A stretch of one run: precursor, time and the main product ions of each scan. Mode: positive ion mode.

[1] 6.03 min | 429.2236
# ≤ 20 %
83.051, 85.029, 111.095, 119.084, 124.997, 126.012, 135.116, 157.056, 162.953, 169.015, 170.113, 197.072, 199.025, 199.106, 210.085, 221.086, 223.822, 225.129, 250.878, 308.145, 331.055, 333.220, 372.661, 386.109, 386.957, 412.348, 427.213
# > 20 %
429.227

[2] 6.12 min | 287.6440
# ≤ 20 %
93.071, 99.081, 105.071, 107.084, 131.001, 133.004, 148.994, 153.993, 167.041, 205.089, 209.152, 216.981, 256.002, 259.111, 260.133, 271.169, 278.826
# > 20 %
86.095, 104.107, 112.989, 118.919, 125.002, 136.932, 162.948, 180.958, 184.074, 240.100, 283.117

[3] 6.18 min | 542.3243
# ≤ 20 %
86.098, 125.003, 185.074, 301.038, 316.164, 357.145, 371.106, 378.051, 380.061, 383.257, 391.096, 394.092, 408.086, 422.087, 450.094, 452.080, 468.075, 520.339, 522.341, 524.281, 524.315
# > 20 %
104.109, 184.073, 186.079, 521.338, 539.112, 540.112, 542.321

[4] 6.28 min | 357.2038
# ≤ 20 %
79.056, 85.028, 106.071, 110.067, 115.055, 117.069, 119.087, 125.057, 133.105, 137.100, 145.099, 157.101, 161.133, 169.104, 180.068, 183.120, 189.100, 199.159, 236.170, 249.108, 263.159, 270.120, 277.221, 288.089, 299.172, 337.173, 355.258
# > 20 %
357.207

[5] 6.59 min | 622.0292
# ≤ 20 %
155.084, 174.936, 184.079, 206.972, 228.910, 229.924, 245.938, 248.919, 261.903, 269.938, 285.954, 287.947, 289.944, 290.009, 290.927, 311.016, 331.947, 350.949, 351.973, 352.951, 395.877, 413.974, 427.089, 455.980, 475.988, 540.007, 558.011
# > 20 %
622.030

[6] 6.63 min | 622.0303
# ≤ 20 %
117.069, 167.942, 180.974, 203.044, 207.974, 225.933, 227.926, 229.922, 245.938, 246.921, 248.917, 267.946, 268.932, 269.933, 274.927, 286.137, 287.950, 289.940, 331.950, 333.953, 393.973, 413.976, 455.984, 476.000, 540.002, 541.008, 558.002
# > 20 %
622.030

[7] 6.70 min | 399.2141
# ≤ 20 %
109.102, 110.109, 118.075, 121.104, 125.063, 125.104, 161.065, 167.079, 181.124, 182.989, 225.068, 233.081, 242.143, 248.097, 270.162, 273.194, 324.214, 337.188, 339.190, 356.018, 362.113, 364.171, 365.275, 366.711, 381.301, 397.200, 397.308
# > 20 %
399.211

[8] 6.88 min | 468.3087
# ≤ 20 %
85.103, 118.088, 124.999, 129.128, 151.060, 151.113, 175.065, 185.075, 186.081, 191.105, 200.109, 219.128, 225.024, 230.216, 243.132, 246.150, 274.051, 283.101, 285.093, 289.134, 292.186, 343.258, 371.226, 375.838, 426.186, 430.291
# > 20 %
184.073, 468.313

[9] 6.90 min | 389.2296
# ≤ 20 %
77.005, 81.072, 121.105, 122.072, 124.121, 150.101, 154.076, 161.130, 168.095, 173.092, 178.078, 181.126, 184.075, 186.082, 212.040, 223.068, 229.107, 239.183, 274.129, 275.093, 284.213, 329.164, 353.234, 369.238, 387.273, 387.312
# > 20 %
387.212, 389.234

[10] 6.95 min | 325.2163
# > 20 %
97.101, 105.073, 119.084, 121.062, 121.100, 128.105, 131.087, 145.105, 146.069, 147.117, 167.064, 171.110, 192.011, 196.077, 198.138, 205.025, 209.138, 211.148, 212.149, 219.121, 223.159, 229.120, 240.108, 253.160, 254.840, 265.087, 307.205, 323.212

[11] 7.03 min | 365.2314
# ≤ 20 %
85.064, 93.071, 95.047, 105.068, 125.101, 127.078, 132.094, 139.112, 145.100, 150.138, 177.130, 185.135, 190.007, 203.144, 205.166, 219.141, 224.156, 269.185, 277.226, 283.144, 315.193, 327.231, 345.235, 347.212, 348.227
# > 20 %
171.119, 191.104, 365.236

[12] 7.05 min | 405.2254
# ≤ 20 %
83.085, 107.088, 119.086, 135.124, 154.076, 157.103, 170.102, 180.942, 184.072, 189.077, 224.034, 248.998, 249.109, 296.158, 300.149, 304.895, 339.067, 343.183, 343.227, 344.232, 347.161, 367.140, 380.268, 386.184, 391.264, 392.157
# > 20 %
403.208, 405.226

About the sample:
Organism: Homo sapiens
Instrument: maXis 4G
Preparation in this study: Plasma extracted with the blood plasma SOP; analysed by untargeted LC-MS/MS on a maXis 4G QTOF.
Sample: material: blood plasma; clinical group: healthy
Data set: Nobel twin study blood plasma
Accession: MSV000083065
